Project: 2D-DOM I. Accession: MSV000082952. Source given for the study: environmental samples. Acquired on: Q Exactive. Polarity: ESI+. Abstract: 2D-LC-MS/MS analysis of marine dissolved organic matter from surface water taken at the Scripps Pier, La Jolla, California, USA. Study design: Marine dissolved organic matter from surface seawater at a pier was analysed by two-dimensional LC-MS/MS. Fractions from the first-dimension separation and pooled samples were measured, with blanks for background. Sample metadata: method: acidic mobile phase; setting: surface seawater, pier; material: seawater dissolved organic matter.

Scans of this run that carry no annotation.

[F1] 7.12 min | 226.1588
{"ions": [[226.159, 100], [162.007, 17], [84.960, 11], [143.997, 5], [185.024, 4], [102.971, 2], [180.018, 2], [211.137, 2], [134.013, 1], [196.112, 1]]}

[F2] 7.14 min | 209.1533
{"ions": [[121.084, 100], [120.081, 51], [209.154, 8]]}

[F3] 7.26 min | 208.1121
{"ions": [[208.112, 100], [84.960, 49], [120.081, 48], [143.997, 23], [102.971, 13], [125.986, 8], [120.981, 7], [167.013, 5], [162.007, 2]]}

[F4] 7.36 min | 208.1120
{"ions": [[84.960, 100], [143.997, 47], [208.112, 41], [120.081, 34], [102.971, 25], [125.986, 18], [120.981, 14], [167.013, 10], [162.007, 5]]}

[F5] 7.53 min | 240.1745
{"ions": [[164.079, 100], [106.037, 72], [240.175, 69], [105.034, 65], [163.075, 31], [117.091, 3], [118.095, 3]]}

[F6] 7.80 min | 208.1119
{"ions": [[84.960, 100], [208.112, 59], [143.997, 47], [102.971, 26], [125.986, 17], [120.981, 15], [167.013, 10], [120.081, 6], [162.007, 5]]}

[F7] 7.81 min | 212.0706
{"ions": [[212.071, 100], [88.953, 13], [147.990, 7], [106.963, 3], [124.974, 3], [181.122, 2], [129.979, 2], [171.006, 2], [139.076, 1], [184.076, 1]]}

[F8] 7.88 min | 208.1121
{"ions": [[84.960, 100], [143.997, 52], [208.112, 32], [102.971, 26], [125.986, 19], [120.981, 17], [167.013, 13], [162.007, 6], [120.081, 5]]}

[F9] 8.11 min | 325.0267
{"ions": [[297.032, 100], [315.042, 67], [320.048, 19], [317.022, 16], [325.026, 16], [167.005, 15], [299.010, 14], [148.995, 9], [279.023, 8], [291.313, 7]]}

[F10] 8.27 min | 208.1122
{"ions": [[84.960, 100], [208.112, 92], [143.997, 50], [102.971, 26], [125.986, 18], [120.981, 16], [167.013, 12], [162.007, 5]]}

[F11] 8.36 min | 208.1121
{"ions": [[84.960, 100], [143.997, 50], [208.112, 39], [102.971, 26], [125.986, 18], [120.981, 16], [167.013, 12], [162.007, 6]]}

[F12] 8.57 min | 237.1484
{"ions": [[237.147, 100], [179.107, 88], [137.096, 29], [163.075, 28], [125.096, 16], [219.138, 12], [159.117, 11], [107.086, 10], [177.128, 9], [161.096, 9]]}

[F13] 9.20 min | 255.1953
{"ions": [[237.185, 100], [255.194, 79], [191.179, 72], [109.102, 71], [219.174, 59], [121.102, 48], [107.086, 43], [177.164, 40], [95.086, 31], [179.143, 31]]}

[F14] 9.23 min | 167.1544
{"ions": [[84.960, 100], [167.154, 46], [102.971, 27], [120.981, 19], [143.997, 13], [125.986, 7]]}

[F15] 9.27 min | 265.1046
{"ions": [[265.104, 100], [205.123, 9], [109.102, 7], [233.118, 7], [181.086, 6], [247.170, 5], [107.086, 5], [247.133, 5], [95.086, 4], [159.117, 4]]}

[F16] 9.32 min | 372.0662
{"ions": [[98.985, 100], [174.992, 39], [251.000, 22], [305.174, 14], [327.008, 7], [287.164, 7], [263.128, 6], [273.149, 6], [255.138, 6], [291.122, 6]]}

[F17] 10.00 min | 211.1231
{"ions": [[211.126, 100], [91.055, 51], [118.066, 50], [194.096, 47], [109.065, 37], [196.100, 27], [139.112, 25], [94.066, 23], [169.102, 22], [95.086, 21]]}

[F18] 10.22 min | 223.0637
{"ions": [[167.086, 100], [195.081, 60], [178.078, 11], [165.070, 10], [181.065, 9], [152.062, 8], [153.070, 7], [177.070, 7], [105.034, 6], [194.073, 5]]}

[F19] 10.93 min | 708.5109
{"ions": [[495.266, 100], [439.203, 52], [607.391, 49], [551.329, 46], [663.454, 35], [383.141, 30], [327.078, 15]]}

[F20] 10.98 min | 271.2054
{"ions": [[271.203, 100], [187.112, 31], [109.102, 8], [215.144, 7], [163.112, 4], [161.096, 3], [95.086, 3], [229.160, 3], [201.128, 2], [145.101, 2]]}

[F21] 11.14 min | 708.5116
{"ions": [[495.266, 100], [439.204, 53], [607.391, 49], [551.330, 47], [663.454, 36], [383.141, 30], [327.078, 11], [419.000, 4], [223.065, 4], [91.058, 4]]}

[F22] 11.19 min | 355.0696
{"ions": [[91.058, 100], [355.070, 72], [285.010, 68], [303.020, 23], [268.978, 21], [114.074, 18], [93.037, 5], [285.042, 3]]}

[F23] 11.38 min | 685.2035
{"ions": [[91.058, 100], [359.029, 78], [360.029, 77], [430.090, 53], [239.095, 42], [167.056, 37], [225.043, 34], [356.071, 29], [429.089, 27], [355.070, 25]]}

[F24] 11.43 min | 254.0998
{"ions": [[254.100, 100], [239.089, 2], [225.074, 1], [252.085, 1]]}

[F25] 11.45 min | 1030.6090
{"ions": [[237.112, 100], [293.174, 34], [209.118, 34], [181.050, 12], [703.400, 10], [893.454, 6], [843.222, 6], [366.807, 4], [188.237, 4], [76.986, 4]]}

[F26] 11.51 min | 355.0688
{"ions": [[91.058, 100], [285.010, 71], [355.070, 51], [268.979, 22], [114.074, 20], [303.020, 16], [329.016, 3], [93.037, 3]]}

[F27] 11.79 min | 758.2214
{"ions": [[299.062, 100], [359.028, 43], [91.058, 40], [167.056, 38], [239.095, 30], [225.042, 19], [344.977, 14], [415.038, 14], [355.071, 13], [149.045, 12]]}

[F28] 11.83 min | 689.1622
{"ions": [[356.071, 100], [91.058, 72], [355.071, 70], [285.009, 33], [286.010, 25], [299.062, 22], [300.062, 20], [167.056, 17], [239.096, 17], [416.037, 16]]}

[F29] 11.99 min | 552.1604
{"ions": [[295.067, 100], [369.086, 84], [299.062, 78], [223.064, 74], [225.043, 49], [283.031, 42], [313.078, 26], [239.059, 23], [91.058, 22], [227.023, 22]]}

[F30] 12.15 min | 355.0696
{"ions": [[91.058, 100], [285.010, 78], [355.070, 64], [268.978, 27], [303.020, 25], [114.074, 17], [310.303, 4], [93.037, 4], [223.071, 4], [201.787, 3]]}

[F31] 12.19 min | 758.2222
{"ions": [[299.062, 100], [359.027, 38], [167.056, 34], [239.095, 31], [91.058, 27], [225.043, 20], [281.052, 14], [149.045, 13], [429.088, 13], [415.037, 12]]}

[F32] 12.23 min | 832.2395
{"ions": [[355.071, 100], [299.062, 96], [91.058, 50], [239.095, 45], [285.010, 33], [167.056, 32], [225.043, 25], [359.030, 21], [373.082, 16], [149.046, 15]]}

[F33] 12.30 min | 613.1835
{"ions": [[299.062, 100], [300.062, 94], [356.071, 36], [225.043, 25], [223.064, 25], [355.070, 23], [91.058, 20], [224.064, 14], [226.043, 13], [297.082, 12]]}

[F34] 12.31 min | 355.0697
{"ions": [[91.058, 100], [355.070, 88], [285.010, 86], [303.021, 27], [268.979, 26], [114.074, 22], [93.037, 5], [300.165, 4], [80.902, 4], [98.075, 4]]}

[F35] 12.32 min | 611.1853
{"ions": [[356.071, 100], [91.058, 91], [355.070, 73], [285.010, 50], [239.095, 48], [299.062, 40], [286.010, 35], [300.062, 34], [167.056, 31], [240.096, 29]]}

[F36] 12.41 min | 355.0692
{"ions": [[91.058, 100], [285.010, 77], [355.070, 73], [303.021, 29], [268.978, 28], [114.074, 14], [93.037, 3]]}

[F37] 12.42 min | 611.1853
{"ions": [[356.071, 100], [91.058, 85], [355.070, 73], [239.095, 50], [285.009, 46], [299.062, 38], [300.062, 36], [167.056, 30], [286.010, 29], [240.096, 27]]}

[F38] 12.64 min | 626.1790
{"ions": [[369.085, 100], [299.061, 84], [225.043, 70], [295.068, 60], [355.071, 57], [91.058, 54], [239.095, 49], [223.063, 45], [285.009, 41], [167.056, 32]]}
